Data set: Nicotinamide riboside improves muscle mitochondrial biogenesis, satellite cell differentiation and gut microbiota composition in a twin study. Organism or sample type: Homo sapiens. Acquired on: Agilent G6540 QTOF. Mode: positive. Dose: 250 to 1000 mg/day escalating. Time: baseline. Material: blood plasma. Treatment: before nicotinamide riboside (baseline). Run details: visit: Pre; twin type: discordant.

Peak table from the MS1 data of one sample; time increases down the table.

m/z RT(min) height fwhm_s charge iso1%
528.246 9.70 4.9e2 7 - -
295.210 9.70 4.5e2 6 - -
565.563 9.70 4.4e2 7 - -
150.112 9.70 3.9e2 5 - -
122.054 9.71 1.1e3 13 - -
322.284 9.72 5.2e2 15 - -
111.055 9.72 4.4e2 10 - -
226.179 9.72 4.2e2 8 - -
199.141 9.74 4.2e2 6 - -
279.161 9.75 6.8e2 7 - -
125.070 9.75 4.1e2 7 - -
273.257 9.75 4.0e2 3 - -
203.062 9.76 4.8e2 4 - -
237.232 9.77 7.1e2 23 - -
284.293 9.77 4.7e2 20 - -
310.309 9.78 6.5e2 20 - -
358.368 9.78 5.4e2 24 - -
316.319 9.78 4.9e2 8 - -
227.177 9.79 6.0e2 5 - -
408.367 9.79 5.8e2 18 - -
614.485 9.79 3.9e2 13 - -
157.171 9.80 6.5e2 8 - -
780.635 9.80 4.3e2 24 - -
340.350 9.81 7.0e2 6 - -
369.383 9.81 4.3e2 4 - -
364.341 9.83 4.2e2 9 - -
123.089 9.84 5.7e2 7 - -
182.985 9.85 1.8e3 19 - -
708.509 9.85 4.6e2 3 - -
168.122 9.87 1.2e3 4 - -
271.915 9.87 5.0e2 8 - -
754.622 9.88 4.1e2 6 - -
312.362 9.90 1.2e3 7 - -
419.314 9.90 4.0e2 5 - -
225.131 9.91 7.3e2 7 - -
664.458 9.91 6.6e2 18 - -
208.135 9.91 5.3e2 6 - -
540.446 9.91 4.3e2 51 - -
266.223 9.91 4.2e2 4 - -
109.076 9.92 1.0e3 13 - -
422.325 9.92 4.6e2 31 - -
272.234 9.92 4.3e2 6 - -
556.441 9.92 4.1e2 9 - -
165.110 9.92 4.0e2 7 - -
237.172 9.94 1.0e3 3 - -
437.345 9.94 9.9e2 61 - -
212.145 9.94 6.1e2 23 - -
227.170 9.94 5.9e2 4 - -
210.161 9.94 4.4e2 6 - -
384.405 9.95 5.3e2 8 - -
395.171 9.95 4.3e2 8 - -
199.127 9.96 5.9e2 4 - -
112.039 9.97 7.2e2 12 - -
103.050 9.97 5.5e2 7 - -
316.321 9.97 5.3e2 4 - -
273.254 9.97 3.9e2 17 - -
208.131 9.98 7.5e2 5 - -
358.366 9.98 6.4e2 7 - -
229.199 9.98 5.8e2 10 - -
384.347 10.00 1.1e3 16 - -
350.324 10.00 4.4e2 9 - -
123.055 10.01 5.0e2 28 - -
119.089 10.02 1.2e3 13 - -
111.055 10.02 4.8e2 12 - -
340.352 10.02 4.7e2 17 - -
325.203 10.03 5.8e2 5 - -
708.511 10.04 7.5e2 23 - -
212.148 10.04 7.4e2 7 - -
193.929 10.04 4.0e2 10 - -
211.088 10.05 5.2e2 15 - -
199.133 10.05 5.0e2 12 - -
137.070 10.05 4.6e2 8 - -
143.117 10.06 6.2e2 14 - -
408.370 10.06 5.0e2 13 - -
155.081 10.06 4.2e2 9 - -
239.149 10.07 6.0e2 9 - -
496.421 10.07 5.7e2 23 - -
226.179 10.07 5.2e2 6 - -
176.144 10.07 4.4e2 12 - -
614.481 10.07 4.1e2 7 - -
239.082 10.08 4.6e2 11 - -
384.400 10.09 6.9e2 9 - -
336.324 10.09 6.8e2 22 - -
709.513 10.10 4.2e2 3 - -
223.116 10.11 4.6e2 7 - -
145.985 10.12 4.8e2 12 - -
322.286 10.12 4.8e2 30 - -
316.321 10.13 4.8e2 25 - -
312.236 10.13 4.3e2 7 - -
145.076 10.14 7.9e2 10 - -
225.132 10.14 7.6e2 10 - -
226.160 10.14 7.4e2 12 - -
239.147 10.14 4.9e2 9 - -
195.186 10.14 4.6e2 14 - -
111.056 10.15 5.9e2 5 - -
109.076 10.16 1.2e3 7 - -
209.138 10.16 6.6e2 18 - -
148.096 10.16 4.5e2 6 - -
428.334 10.18 5.2e2 7 - -
350.323 10.19 5.1e2 2 - -
244.191 10.20 9.4e2 67 - -
273.252 10.21 4.6e2 10 - -
384.403 10.24 7.0e2 11 - -
196.124 10.24 4.5e2 8 - -
309.226 10.25 1.0e3 18 - -
193.141 10.25 8.3e2 6 - -
394.165 10.26 1.0e3 10 - -
281.193 10.26 5.3e2 2 - -
384.350 10.26 5.0e2 9 - -
395.168 10.26 4.6e2 7 - -
199.126 10.26 4.2e2 7 - -
139.123 10.27 9.8e2 10 - -
115.085 10.27 3.9e2 9 - -
149.023 10.29 1.1e3 26 - -
340.349 10.29 4.1e2 13 - -
142.096 10.30 8.7e2 5 - -
185.126 10.30 4.6e2 6 - -
279.159 10.32 6.7e2 16 - -
137.071 10.32 6.0e2 15 - -
193.929 10.32 4.1e2 11 - -
309.229 10.34 1.2e3 9 - -
428.338 10.34 4.7e2 15 - -
146.080 10.35 4.6e2 14 - -
229.199 10.36 6.4e2 12 - -
227.175 10.36 5.6e2 7 - -
251.151 10.36 4.1e2 9 - -
288.290 10.37 1.3e3 12 - -
150.112 10.38 6.5e2 28 - -
350.326 10.38 5.4e2 11 - -
162.126 10.38 4.6e2 4 - -
199.131 10.39 6.9e2 6 - -
419.314 10.39 4.9e2 9 - -
214.253 10.39 4.3e2 20 - -
393.291 10.40 5.2e2 29 - -
165.111 10.41 7.4e2 15 - -
227.173 10.44 5.1e2 12 - -
242.222 10.44 4.4e2 12 - -
295.212 10.45 1.4e3 36 - -
336.319 10.46 6.0e2 4 - -
239.083 10.46 4.5e2 7 - -
372.346 10.46 3.9e2 17 - -
145.985 10.47 4.8e2 18 - -
614.483 10.47 4.7e2 12 - -
273.253 10.47 4.4e2 10 - -
143.118 10.48 6.1e2 8 - -
84.960 10.49 6.4e2 6 - -
266.223 10.49 4.1e2 7 - -
148.095 10.50 5.3e2 7 - -
182.137 10.51 5.1e2 11 - -
165.113 10.52 7.7e2 7 - -
358.368 10.52 5.7e2 10 - -
438.381 10.52 4.4e2 4 - -
193.143 10.53 1.1e3 35 - -
209.137 10.53 6.0e2 12 - -
226.160 10.53 5.5e2 7 - -
226.179 10.53 5.4e2 4 - -
114.091 10.53 5.3e2 12 - -
298.225 10.53 4.0e2 4 - -
251.185 10.54 1.5e3 32 - -
199.130 10.54 7.5e2 5 - -
148.110 10.54 4.1e2 6 - -
223.154 10.55 1.2e3 23 - -
312.238 10.55 6.3e2 14 - -
394.165 10.56 9.9e2 26 - -
222.113 10.57 1.1e3 24 - -
123.085 10.57 6.6e2 13 - -
196.152 10.57 5.1e2 17 - -
203.062 10.58 7.7e2 4 - -
256.174 10.58 5.9e2 34 - -
145.985 10.58 5.2e2 19 - -
185.128 10.58 4.4e2 11 - -
249.939 10.58 4.3e2 4 - -
159.123 10.58 4.0e2 5 - -
281.196 10.59 1.0e3 13 - -
155.082 10.59 4.6e2 13 - -
162.126 10.59 4.2e2 8 - -
419.314 10.60 4.7e2 10 - -
103.050 10.61 4.8e2 20 - -
227.176 10.61 4.7e2 4 - -
369.382 10.61 4.5e2 37 - -
127.086 10.61 4.3e2 15 - -
152.118 10.62 1.2e3 32 - -
312.363 10.62 1.1e3 12 - -
237.233 10.62 5.7e2 15 - -
408.361 10.62 4.0e2 4 - -
168.123 10.63 1.4e3 37 - -
336.324 10.63 7.0e2 13 - -
199.132 10.63 4.9e2 6 - -
211.086 10.63 4.6e2 8 - -
179.128 10.64 5.7e2 26 - -
296.216 10.64 5.1e2 6 - -
266.221 10.64 4.4e2 13 - -
166.122 10.64 4.3e2 12 - -
193.142 10.65 9.6e2 11 - -
237.170 10.66 1.8e3 37 - -
166.088 10.66 4.1e2 6 - -
267.177 10.67 4.8e2 5 - -
229.198 10.67 4.3e2 13 - -
195.187 10.67 4.2e2 7 - -
309.227 10.68 1.3e3 19 - -
